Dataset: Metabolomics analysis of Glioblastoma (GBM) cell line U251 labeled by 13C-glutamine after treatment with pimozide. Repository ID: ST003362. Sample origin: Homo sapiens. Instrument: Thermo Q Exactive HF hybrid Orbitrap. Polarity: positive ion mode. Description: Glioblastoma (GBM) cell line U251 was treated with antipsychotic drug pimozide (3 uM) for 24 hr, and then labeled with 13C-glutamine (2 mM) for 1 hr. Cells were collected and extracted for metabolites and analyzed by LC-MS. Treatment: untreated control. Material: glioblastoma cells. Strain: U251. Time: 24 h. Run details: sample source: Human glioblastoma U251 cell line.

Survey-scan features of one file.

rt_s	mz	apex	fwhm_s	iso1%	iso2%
92	127.111	3.2e5	1	-	-
92	332.094	3.1e5	5	-	-
92	186.247	2.7e5	1	-	-
92	79.018	2.2e5	1	-	-
92	74.096	8.2e5	5	-	-
92	91.542	2.5e5	2	-	-
92	176.037	2.2e5	1	-	-
92	144.138	2.0e5	1	-	-
92	184.058	1.9e5	1	-	-
92	104.992	1.8e5	3	-	-
92	126.022	5.5e5	6	-	-
92	620.932	3.9e5	3	-	-
92	413.954	3.2e5	2	-	-
92	172.018	2.7e5	5	-	-
92	214.051	2.6e5	1	-	-
92	210.098	2.2e5	1	-	-
92	163.079	1.7e5	2	-	-
93	186.019	3.6e5	1	-	-
93	109.022	1.9e5	0	-	-
93	215.016	1.8e5	1	-	-
93	258.933	1.7e5	1	-	-
93	71.029	1.6e5	1	-	-
93	122.027	1.5e5	2	-	-
93	148.096	4.1e5	2	-	-
93	119.080	3.2e5	2	-	-
93	106.068	2.4e5	3	-	-
93	158.153	1.9e5	2	-	-
93	151.089	1.8e5	4	-	-
93	137.059	1.5e5	6	-	-
93	435.937	1.5e5	1	-	-
93	292.102	1.5e5	1	-	-
93	368.021	1.0e6	2	-	-
93	357.249	5.8e5	4	-	-
93	529.984	4.7e5	6	-	-
93	276.154	3.8e5	1	-	-
93	419.314	3.3e5	6	-	-
93	362.014	3.0e5	1	-	-
93	185.116	2.1e5	3	-	-
93	208.001	2.1e5	1	-	-
93	210.006	1.5e5	1	-	-
93	236.998	2.5e5	1	-	-
93	147.121	2.1e5	3	-	-
93	309.066	1.7e5	1	-	-
93	425.980	1.5e5	1	-	-
93	306.048	9.0e5	1	7	-
93	217.118	5.2e5	2	-	-
93	440.096	4.1e5	1	-	-
93	328.029	2.7e5	1	-	-
93	147.113	2.5e5	6	-	-
93	179.630	2.0e5	3	-	-
93	246.108	1.7e5	1	-	-
93	137.071	3.4e5	6	-	-
93	591.980	2.3e5	5	-	-
94	96.922	3.4e5	6	-	-
94	125.071	2.9e5	6	-	-
94	196.057	2.2e5	5	-	-
94	540.969	1.6e5	3	-	-
94	165.050	1.5e5	1	-	-
94	72.081	3.4e5	2	-	-
94	503.937	2.8e5	2	-	-
94	132.115	2.1e5	1	-	-
94	72.044	1.7e5	4	-	-
94	133.046	1.5e5	1	-	-
94	481.955	5.0e5	2	-	-
94	261.994	4.7e5	2	-	-
94	61.048	2.6e5	5	-	-
94	110.521	1.8e5	1	-	-
94	146.092	1.2e6	1	5	-
94	508.002	9.9e5	6	-	-
94	84.044	5.9e5	6	-	-
94	493.982	5.5e5	2	11	-
94	301.113	4.4e5	1	-	-
94	465.991	3.9e5	2	-	-
94	172.120	3.7e5	3	-	-
94	608.088	3.6e5	4	-	-
94	153.099	3.5e5	1	-	-
94	343.233	3.5e5	3	-	-
94	108.055	3.3e5	1	-	-
94	630.067	3.0e5	3	-	-
94	357.045	2.8e5	1	-	-
94	234.997	2.2e5	1	-	-
94	240.109	2.2e5	1	-	-
94	487.973	2.0e5	1	-	-
94	115.075	1.6e5	5	-	-
94	179.128	8.5e5	6	-	-
94	156.138	7.9e5	6	16	-
94	235.092	2.9e5	1	-	-
94	105.110	1.9e5	6	-	-
94	259.113	1.6e5	3	-	-
94	90.091	1.5e5	4	-	-
94	274.187	6.4e5	1	7	-
94	137.597	3.1e5	1	-	-
94	139.111	1.6e5	5	-	-
95	143.081	1.8e5	2	-	-
95	146.044	1.7e5	1	-	-
95	202.070	1.7e5	1	-	-
95	152.128	1.4e5	2	-	-
95	135.101	1.1e6	3	8	-
95	306.129	9.4e5	1	13	-
95	182.056	9.1e5	1	9	-
